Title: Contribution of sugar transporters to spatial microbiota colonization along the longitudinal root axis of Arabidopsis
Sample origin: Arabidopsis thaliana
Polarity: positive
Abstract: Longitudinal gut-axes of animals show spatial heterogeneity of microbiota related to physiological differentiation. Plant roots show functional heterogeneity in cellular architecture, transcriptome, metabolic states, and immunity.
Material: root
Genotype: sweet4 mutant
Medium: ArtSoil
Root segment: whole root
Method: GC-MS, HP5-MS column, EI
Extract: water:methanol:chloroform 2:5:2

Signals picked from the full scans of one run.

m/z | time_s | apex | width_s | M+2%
241.0 | 885 | 2.0e3 | 4 | -
111.0 | 885 | 1.8e3 | 3 | -
112.0 | 885 | 1.8e3 | 2 | -
98.0 | 885 | 1.7e3 | 3 | -
81.0 | 885 | 1.7e3 | 3 | -
433.1 | 885 | 1.7e3 | 2 | -
350.1 | 885 | 1.6e3 | 2 | -
140.0 | 885 | 1.6e3 | 2 | -
449.2 | 885 | 1.5e3 | 2 | -
68.0 | 885 | 1.5e3 | 3 | -
101.0 | 885 | 1.4e4 | 2 | -
232.1 | 885 | 1.3e4 | 2 | -
365.2 | 885 | 1.3e4 | 2 | -
203.1 | 885 | 1.1e4 | 2 | -
177.1 | 885 | 1.0e4 | 2 | 15
278.1 | 885 | 1.0e4 | 2 | -
172.1 | 885 | 9.1e3 | 2 | -
173.1 | 885 | 8.9e3 | 2 | -
376.2 | 885 | 8.8e3 | 2 | -
210.1 | 885 | 8.7e3 | 2 | 12
175.0 | 885 | 8.6e3 | 2 | -
83.0 | 885 | 8.2e3 | 2 | -
186.1 | 885 | 7.9e3 | 2 | -
343.1 | 885 | 7.7e3 | 2 | -
332.1 | 885 | 7.4e3 | 2 | -
202.1 | 885 | 7.4e3 | 2 | -
293.1 | 885 | 7.2e3 | 2 | -
128.0 | 885 | 6.8e3 | 2 | -
115.0 | 885 | 6.6e3 | 2 | -
116.0 | 885 | 6.4e3 | 2 | -
466.3 | 885 | 6.3e3 | 2 | 20
366.2 | 885 | 5.6e3 | 2 | -
302.1 | 885 | 5.3e3 | 2 | -
265.1 | 885 | 5.0e3 | 2 | 22
247.1 | 885 | 5.0e3 | 2 | -
270.1 | 885 | 4.9e3 | 2 | -
222.1 | 885 | 4.8e3 | 2 | -
268.1 | 885 | 4.7e3 | 2 | -
256.1 | 885 | 4.4e3 | 2 | -
242.1 | 885 | 4.1e3 | 2 | -
